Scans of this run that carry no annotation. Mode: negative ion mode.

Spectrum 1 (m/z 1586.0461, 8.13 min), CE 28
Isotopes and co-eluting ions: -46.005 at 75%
[130.8096,1]
[152.9961,46]
[153.9984,2]
[255.2332,100]
[256.2365,22]
[281.2486,2]
[283.2428,4]
[300.9602,7]
[327.2320,5]
[328.2364,3]
[364.4445,1]
[391.2262,18]
[392.2288,4]
[409.2368,8]
[547.7181,1]
[719.4686,9]
[720.4722,7]
[806.4990,74]
[807.5024,72]
[808.5035,4]
[1246.8635,2]

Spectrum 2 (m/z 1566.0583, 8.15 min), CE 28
[140.0123,14]
[152.9955,4]
[196.0385,11]
[214.8502,4]
[214.8727,4]
[229.1959,7]
[241.2154,4]
[253.2174,56]
[254.2206,12]
[255.2327,7]
[279.2333,60]
[280.2368,17]
[283.2434,29]
[284.2471,11]
[300.9566,4]
[303.2331,9]
[327.2339,48]
[328.2371,14]
[362.9896,3]
[450.2628,6]
[476.2779,5]
[477.2752,3]
[760.4930,99]
[761.4959,87]
[762.4980,7]
[774.5303,4]
[776.5195,5]
[777.5157,3]
[786.5090,96]
[786.6791,3]
[787.5121,100]
[787.6768,4]
[788.5155,7]
[806.5024,3]
[836.5460,4]
[1103.4022,3]

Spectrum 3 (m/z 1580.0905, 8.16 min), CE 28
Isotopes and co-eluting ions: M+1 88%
[168.0435,6]
[203.1800,2]
[213.7340,2]
[224.0699,5]
[227.2017,5]
[253.2174,36]
[254.2214,2]
[255.2332,30]
[256.2366,2]
[257.2274,8]
[279.2332,100]
[280.2366,5]
[281.2479,2]
[300.9672,1]
[301.2180,30]
[303.2336,11]
[478.2952,3]
[480.3104,3]
[714.5092,9]
[740.3690,1]
[740.5242,44]
[741.5235,3]
[764.5247,44]
[765.5260,4]
[774.5294,8]
[786.5108,2]
[787.5086,2]
[788.5180,2]
[790.5407,11]
[800.5457,33]
[801.5496,4]
[824.5463,37]
[825.5532,4]
[850.5622,8]
[851.5768,1]
[1520.0875,2]

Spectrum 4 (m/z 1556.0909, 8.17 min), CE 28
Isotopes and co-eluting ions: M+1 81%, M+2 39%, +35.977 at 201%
[168.0431,3]
[224.0699,3]
[227.2006,2]
[253.2174,39]
[254.2212,2]
[255.2344,3]
[279.2332,100]
[280.2366,7]
[301.2184,2]
[478.2953,2]
[714.5048,1]
[715.5142,2]
[740.5247,50]
[740.6773,1]
[741.5291,5]
[764.5257,2]
[765.5245,3]
[766.5342,1]
[775.5343,2]
[800.5459,48]
[801.5430,4]
[825.5540,1]
[826.5545,1]
[1496.0746,2]

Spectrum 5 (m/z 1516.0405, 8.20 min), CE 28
[125.8561,1]
[128.0449,1]
[140.0122,7]
[196.0383,6]
[205.1958,2]
[253.2175,66]
[254.2207,13]
[255.2336,10]
[256.2354,3]
[259.2430,7]
[260.2460,2]
[276.2626,1]
[281.2274,3]
[290.3052,1]
[293.7401,1]
[300.9673,5]
[303.2338,73]
[303.2677,1]
[304.2373,21]
[387.7642,1]
[417.6213,1]
[432.2536,1]
[450.2618,4]
[451.2653,2]
[461.8703,1]
[736.3412,3]
[736.4931,100]
[736.6088,2]
[736.6470,2]
[737.4969,74]
[738.4929,3]
[760.4956,19]
[761.4970,15]
[802.4183,1]
[1176.6775,1]
[1323.8589,1]

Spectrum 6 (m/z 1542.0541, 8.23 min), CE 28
[133.1024,1]
[140.0124,5]
[189.1650,1]
[196.0379,4]
[227.1805,2]
[253.2174,10]
[255.2334,36]
[256.2367,2]
[259.2423,1]
[279.2325,3]
[281.2253,11]
[283.2431,1]
[300.9697,3]
[303.2339,11]
[325.2187,5]
[327.2330,2]
[452.2774,4]
[736.4931,18]
[737.4935,2]
[760.4936,100]
[761.4974,15]
[762.5002,6]
[786.5101,10]
[1542.0667,5]

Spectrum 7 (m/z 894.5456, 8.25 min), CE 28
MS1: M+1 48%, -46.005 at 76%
[68.9949,24]
[78.9586,1]
[89.0246,3]
[112.9860,100]
[217.2600,2]
[241.0115,2]
[269.2481,2]
[279.2340,6]
[281.2495,2]
[834.5665,4]
[835.5646,1]

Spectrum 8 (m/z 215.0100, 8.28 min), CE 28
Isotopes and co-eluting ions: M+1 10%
[57.0349,1]
[59.0141,2]
[73.0286,1]
[125.0975,1]
[153.0916,1]
[153.1290,2]
[160.9646,1]
[171.1032,2]
[183.0769,1]
[197.1195,2]
[215.0103,100]

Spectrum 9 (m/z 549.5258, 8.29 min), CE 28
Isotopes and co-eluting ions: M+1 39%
[61.0588,2]
[61.0627,1]
[300.9457,2]
[300.9861,2]
[549.5264,100]

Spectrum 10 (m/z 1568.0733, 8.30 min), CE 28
[113.0639,1]
[140.0121,6]
[196.0383,5]
[203.1810,2]
[217.2756,1]
[255.2333,7]
[256.2391,1]
[257.2278,8]
[258.2296,2]
[259.2426,4]
[279.2003,1]
[279.2335,23]
[280.2354,6]
[281.2489,37]
[282.2521,9]
[301.2181,33]
[302.2214,10]
[303.2334,28]
[304.2379,8]
[335.5585,1]
[476.2775,1]
[478.2919,3]
[736.4971,9]
[737.4968,8]
[762.5092,100]
[762.6246,2]
[762.6732,2]
[763.5121,87]
[764.5105,5]

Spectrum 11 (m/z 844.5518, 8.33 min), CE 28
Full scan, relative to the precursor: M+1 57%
[59.0139,3]
[78.9586,12]
[96.9696,3]
[134.9851,3]
[152.9963,31]
[176.0124,3]
[194.0224,6]
[229.1963,3]
[250.0482,4]
[279.2308,1]
[283.2665,100]
[284.2709,6]
[300.9377,3]
[300.9803,6]
[327.2337,28]
[328.2369,3]
[419.2577,18]
[428.2833,1]
[437.2661,1]
[463.2244,1]
[516.3129,1]
[534.3218,3]
[792.5414,2]
[844.5511,78]

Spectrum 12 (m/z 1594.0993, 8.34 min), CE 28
[140.0123,7]
[168.0431,4]
[196.0380,6]
[224.0696,5]
[241.2174,30]
[255.2332,44]
[256.2367,3]
[257.2275,8]
[265.2175,6]
[279.2333,96]
[280.2354,4]
[281.2497,41]
[283.2440,12]
[300.9808,4]
[301.2181,35]
[303.2336,30]
[305.2489,14]
[307.2656,5]
[327.2332,25]
[329.2480,5]
[466.2963,3]
[478.2942,4]
[480.3067,4]
[728.5253,50]
[729.5242,4]
[736.4836,4]
[762.3511,4]
[762.5090,100]
[763.5069,11]
[787.5225,4]
[788.5336,83]
[789.5386,8]
[790.5394,62]
[791.5396,7]
[850.5624,43]
[851.5608,5]

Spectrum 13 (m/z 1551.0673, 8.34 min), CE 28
[120.9402,3]
[140.5865,4]
[152.9960,15]
[217.2584,6]
[253.1873,3]
[255.2326,44]
[256.2367,9]
[279.2333,100]
[280.2365,25]
[281.2484,7]
[300.9714,5]
[450.5923,3]
[745.5022,75]
[746.5063,67]
[747.5094,6]

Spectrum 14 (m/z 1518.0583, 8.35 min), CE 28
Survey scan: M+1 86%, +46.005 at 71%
[108.4187,1]
[108.5148,2]
[114.1310,2]
[140.0120,5]
[168.7661,2]
[185.2485,2]
[196.0375,4]
[253.2173,32]
[254.2197,8]
[255.2347,9]
[257.2269,3]
[277.2187,3]
[279.2333,100]
[279.2634,3]
[280.2368,26]
[281.2493,5]
[300.9718,8]
[301.2170,5]
[302.2222,3]
[335.8688,2]
[450.2642,3]
[463.6776,2]
[712.4930,61]
[713.4954,48]
[714.5021,3]
[736.4903,12]
[737.4990,8]
[738.5024,5]
[762.5016,6]
[763.5060,8]
[908.6040,2]

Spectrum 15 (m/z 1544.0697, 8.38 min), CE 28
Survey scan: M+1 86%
[123.4959,1]
[129.4931,1]
[140.0125,5]
[168.0440,2]
[196.0387,3]
[203.1821,1]
[255.2333,28]
[257.2286,4]
[258.8333,1]
[279.2336,18]
[281.2490,13]
[283.2413,5]
[300.9641,5]
[301.2178,17]
[303.2338,5]
[327.2329,7]
[344.7375,1]
[452.2790,3]
[456.2952,1]
[457.0110,1]
[734.1733,1]
[736.4913,22]
[737.4951,3]
[738.5099,15]
[762.5090,100]
[763.5106,8]
[875.6528,1]
[1302.9387,1]
[1544.0621,5]

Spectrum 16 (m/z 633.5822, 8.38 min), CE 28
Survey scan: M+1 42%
[69.9345,17]
[217.2645,16]
[300.9747,21]
[633.5836,100]

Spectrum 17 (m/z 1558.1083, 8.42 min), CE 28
[152.9963,3]
[168.0429,9]
[224.0691,5]
[227.2010,3]
[253.2175,100]
[253.2829,2]
[254.2208,24]
[255.2332,96]
[256.2367,21]
[259.2412,6]
[261.6976,2]
[281.2503,12]
[281.2776,2]
[300.9574,15]
[303.2336,76]
[304.2363,23]
[327.2322,3]
[480.3086,8]
[481.3156,3]
[716.3920,3]
[716.5255,43]
[717.5266,34]
[750.5120,3]
[751.5230,4]
[766.5407,47]
[767.5435,41]
[776.5427,45]
[777.5472,33]
[826.3967,4]
[826.5620,39]
[827.5662,37]
[1272.6786,2]
[1384.6337,2]
[1499.0640,4]

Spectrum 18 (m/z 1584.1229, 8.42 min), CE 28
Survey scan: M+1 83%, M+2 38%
[168.0430,6]
[224.0694,4]
[253.2178,62]
[254.2192,2]
[255.2333,56]
[256.2368,3]
[259.1641,2]
[259.2434,7]
[279.2332,15]
[281.2491,100]
[282.2525,3]
[300.9578,7]
[303.2338,77]
[304.2371,5]
[327.2354,3]
[329.2466,4]
[409.6827,2]
[478.2891,3]
[480.3093,5]
[685.9994,2]
[716.5304,11]
[742.5409,51]
[743.5418,6]
[763.5074,4]
[766.5403,55]
[767.5455,4]
[776.5430,12]
[792.5576,14]
[793.5474,3]
[802.5604,50]
[803.5566,5]
[826.5618,45]
[827.5663,4]
[852.5833,14]
[926.1168,2]
[1524.0988,4]

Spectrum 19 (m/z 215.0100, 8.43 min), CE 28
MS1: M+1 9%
[57.0346,1]
[73.0290,1]
[125.0969,1]
[153.1286,1]
[171.1031,2]
[197.1183,2]
[215.0102,100]

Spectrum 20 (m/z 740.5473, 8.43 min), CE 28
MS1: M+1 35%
[72.0724,1]
[78.9587,3]
[152.9963,9]
[171.0069,3]
[241.2177,37]
[242.2209,2]
[279.2318,1]
[287.2864,2]
[288.2932,100]
[289.2962,6]
[300.9645,3]
[377.2112,1]
[451.2464,1]
[469.2624,1]
[740.5474,41]

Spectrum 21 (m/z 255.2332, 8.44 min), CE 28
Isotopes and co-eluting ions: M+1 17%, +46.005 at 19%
[96.9818,2]
[255.2330,100]

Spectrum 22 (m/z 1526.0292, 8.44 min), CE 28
[140.0124,7]
[177.1649,1]
[196.0384,5]
[229.1961,3]
[230.1996,1]
[255.2333,60]
[256.2086,1]
[256.2368,14]
[283.2436,15]
[284.2474,5]
[327.1912,2]
[327.2340,25]
[328.2371,9]
[452.2797,7]
[453.2787,1]
[762.5092,100]
[762.6697,2]
[763.5121,95]
[764.5112,6]

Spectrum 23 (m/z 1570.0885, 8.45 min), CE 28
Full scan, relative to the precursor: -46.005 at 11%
[140.0123,8]
[196.0379,7]
[229.1971,5]
[255.2330,23]
[256.2370,5]
[281.2492,55]
[282.2520,12]
[283.2433,20]
[284.2472,5]
[300.9695,2]
[327.2336,35]
[328.2375,11]
[452.2798,2]
[478.2930,5]
[479.3007,2]
[762.5097,44]
[763.5121,38]
[763.6721,1]
[764.5195,2]
[788.5248,100]
[789.5282,88]
[790.5259,4]

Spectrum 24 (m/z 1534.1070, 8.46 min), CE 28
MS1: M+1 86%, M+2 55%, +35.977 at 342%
[136.3348,3]
[168.0434,8]
[202.0659,3]
[214.8467,9]
[224.0686,3]
[253.2175,85]
[255.2333,66]
[279.2333,100]
[280.2367,5]
[281.2493,8]
[300.9572,5]
[304.0812,3]
[480.3107,9]
[688.5482,3]
[716.5231,52]
[742.5400,61]
[743.5370,5]
[776.5441,49]
[777.5404,5]
[802.5613,48]
[803.5553,6]
[1248.6626,3]

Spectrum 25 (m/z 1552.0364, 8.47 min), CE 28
[140.0121,6]
[167.8395,2]
[168.6360,2]
[196.0379,7]
[229.1974,4]
[245.5313,2]
[255.2335,37]
[256.2357,2]
[279.2319,8]
[281.2488,41]
[282.2525,2]
[283.2433,20]
[300.9455,4]
[300.9857,3]
[311.3378,2]
[327.2335,34]
[369.4350,2]
[452.2780,4]
[478.2960,3]
[569.6315,2]
[762.3484,3]
[762.5088,85]
[763.5087,8]
[788.3547,3]
[788.5250,100]
[788.6497,2]
[788.6962,2]
[789.5277,10]
[791.5295,2]

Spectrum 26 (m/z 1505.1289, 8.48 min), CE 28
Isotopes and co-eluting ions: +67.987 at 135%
[164.8872,2]
[168.0434,52]
[168.2463,2]
[206.6632,2]
[212.8925,9]
[244.1379,3]
[255.2327,10]
[265.6231,2]
[279.2337,17]
[280.2365,5]
[281.2471,5]
[300.9701,5]
[687.4057,4]
[687.5445,100]
[688.5487,73]
[689.5497,4]
[742.5424,6]
[743.5442,5]
[747.5668,28]
[748.5712,24]
[802.5624,3]
[803.5691,3]
[1474.0071,2]

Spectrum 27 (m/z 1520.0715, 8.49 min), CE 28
[140.0121,4]
[196.0381,3]
[212.8001,1]
[229.1961,2]
[255.2332,36]
[256.2358,1]
[283.2436,11]
[327.2337,19]
[328.2382,1]
[452.2787,4]
[762.5092,100]
[763.5115,9]
[1520.0660,3]

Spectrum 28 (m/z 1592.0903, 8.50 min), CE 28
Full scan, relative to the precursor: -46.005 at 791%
[135.8608,1]
[136.8646,1]
[152.9962,34]
[153.5316,1]
[172.7478,1]
[180.5788,1]
[215.2353,3]
[257.4464,1]
[283.2651,85]
[283.2954,1]
[284.2677,5]
[300.9713,2]
[327.2321,5]
[419.2574,13]
[437.2660,7]
[463.2261,2]
[562.3890,1]
[747.4992,12]
[834.3423,2]
[834.5307,100]
[835.5320,11]
[880.8559,1]

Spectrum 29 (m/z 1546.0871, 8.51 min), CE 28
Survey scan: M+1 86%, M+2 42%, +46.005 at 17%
[140.0119,4]
[196.0378,4]
[229.1969,3]
[255.2330,11]
[281.2490,40]
[282.2526,1]
[283.2435,14]
[300.9448,1]
[327.2338,23]
[328.2367,1]
[452.2787,1]
[478.2934,3]
[762.5085,31]
[763.5058,2]
[788.5247,100]
[789.5266,8]
[1546.0814,5]

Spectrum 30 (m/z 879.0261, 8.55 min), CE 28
[68.9947,2]
[78.9587,5]
[90.9533,3]
[90.9587,2]
[91.0645,2]
[112.9857,3]
[114.9686,2]
[120.9050,2]
[168.0434,8]
[224.0703,4]
[229.1971,4]
[255.2324,5]
[281.2488,12]
[283.2678,56]
[284.2712,8]
[285.2599,2]
[300.9414,4]
[300.9828,4]
[303.2331,4]
[327.2337,30]
[328.2359,5]
[329.2480,7]
[355.2657,3]
[508.3405,4]
[509.3436,2]
[764.5262,3]
[765.5248,2]
[818.5723,100]
[819.5747,46]
[862.1907,2]

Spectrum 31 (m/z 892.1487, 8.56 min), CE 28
[146.0449,22]
[300.9604,100]
[467.2488,21]
[522.3297,21]
[536.1055,24]

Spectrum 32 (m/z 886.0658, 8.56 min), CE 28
[78.9587,34]
[96.9698,8]
[152.9961,34]
[154.0001,1]
[205.1960,2]
[217.2476,2]
[223.0014,18]
[241.0122,72]
[242.0169,3]
[259.0238,6]
[259.2437,7]
[283.2647,100]
[284.2685,15]
[297.0387,9]
[300.9810,1]
[303.2338,61]
[303.2737,3]
[304.2371,12]
[315.0497,4]
[419.2581,14]
[420.2614,3]
[439.2295,2]
[581.3068,8]
[582.3123,3]
[599.3237,4]
[601.2787,1]

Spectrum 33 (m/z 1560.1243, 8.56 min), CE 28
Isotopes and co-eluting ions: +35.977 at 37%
[111.4799,6]
[140.0116,8]
[196.0390,9]
[206.2612,6]
[255.2336,58]
[256.2360,18]
[269.2478,17]
[279.2331,91]
[280.2364,26]
[281.2493,58]
[282.2529,14]
[300.9687,26]
[303.2343,70]
[304.2372,20]
[327.2347,10]
[329.2483,12]
[739.5091,10]
[742.5436,37]
[743.5430,29]
[763.5107,14]
[764.5228,100]
[765.5272,86]
[776.5233,19]
[777.5281,16]
[802.5562,25]
[803.5590,30]
[1100.5845,6]

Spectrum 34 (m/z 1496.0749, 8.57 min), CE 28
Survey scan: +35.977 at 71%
[140.0117,6]
[165.8083,2]
[169.0998,2]
[196.0374,4]
[205.1953,3]
[235.9949,2]
[255.2034,3]
[255.2330,62]
[256.2364,15]
[259.2421,8]
[260.2453,3]
[281.2480,2]
[300.9739,12]
[303.2336,83]
[303.2735,4]
[304.2370,24]
[452.2763,5]
[731.9767,2]
[738.5089,96]
[739.5121,100]
[739.6653,4]
[740.5179,5]
[1000.4710,2]
[1268.1052,2]

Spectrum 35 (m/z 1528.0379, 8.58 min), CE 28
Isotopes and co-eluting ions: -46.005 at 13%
[114.4300,3]
[118.8172,2]
[120.4813,2]
[124.5741,2]
[140.0120,11]
[143.2337,2]
[147.4534,2]
[173.9505,2]
[196.0375,5]
[213.6557,2]
[229.1951,3]
[255.2335,52]
[256.2360,3]
[259.2431,4]
[281.2492,41]
[283.2415,15]
[284.2480,3]
[300.9724,18]
[303.2336,51]
[327.2334,21]
[329.2471,3]
[405.4507,2]
[452.2774,4]
[478.2939,4]
[663.3435,3]
[738.5106,24]
[762.5087,100]
[763.5036,16]
[764.5252,87]
[765.5279,8]
[788.5261,34]
[789.5248,3]

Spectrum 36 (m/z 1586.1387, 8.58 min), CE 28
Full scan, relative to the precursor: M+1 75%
[141.7403,24]
[255.2331,92]
[279.2341,100]
[281.2513,25]
[300.9412,48]
[300.9824,57]
[303.2328,31]
[305.2488,87]
[742.5480,32]
[743.5428,38]
[764.5233,31]
[768.5566,39]
[769.5640,26]
[790.5405,29]
[802.5479,44]
[828.5739,39]
[829.5809,29]

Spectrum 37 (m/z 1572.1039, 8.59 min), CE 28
[140.0121,7]
[196.0382,6]
[205.1965,2]
[255.2332,65]
[256.2367,15]
[259.2433,9]
[260.2458,2]
[279.2334,9]
[281.2490,5]
[300.9527,3]
[303.2337,82]
[304.2370,23]
[452.2781,6]
[453.2803,2]
[738.5092,100]
[739.5121,79]
[740.5202,9]
[764.5269,2]
[789.5274,1]

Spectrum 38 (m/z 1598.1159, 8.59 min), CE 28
[140.0122,4]
[196.0384,3]
[205.1971,1]
[255.2334,6]
[259.2434,5]
[281.2491,35]
[282.2532,1]
[303.2338,48]
[304.2365,2]
[329.2494,4]
[478.2931,3]
[738.5104,4]
[762.5101,3]
[763.5140,4]
[764.5249,100]
[765.5275,11]
[1598.1190,5]

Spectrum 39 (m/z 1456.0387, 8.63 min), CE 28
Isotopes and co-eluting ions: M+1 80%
[140.0122,4]
[196.0384,2]
[255.2332,19]
[256.2368,1]
[279.2334,100]
[280.2365,6]
[281.2491,22]
[300.9566,1]
[303.2340,1]
[304.2374,1]
[452.2805,1]
[478.2951,1]
[714.5091,38]
[715.5122,6]
[738.5065,1]
[739.5132,2]
[740.5247,46]
[741.5255,5]

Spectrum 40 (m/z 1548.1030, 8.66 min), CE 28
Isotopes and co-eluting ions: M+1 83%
[140.0123,4]
[196.0381,3]
[255.2331,41]
[256.2358,2]
[279.2333,100]
[280.2377,4]
[281.2473,1]
[283.2664,4]
[300.9555,6]
[301.2185,2]
[303.2333,7]
[452.2787,3]
[714.3631,2]
[714.5087,91]
[715.5121,7]
[738.5090,12]
[764.5242,11]
[765.5292,1]
[790.5362,1]
[1548.1072,9]

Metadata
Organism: Mus musculus
Instrument: Thermo Q Exactive HF hybrid Orbitrap
Material: liver
Medium: standard chow diet
Data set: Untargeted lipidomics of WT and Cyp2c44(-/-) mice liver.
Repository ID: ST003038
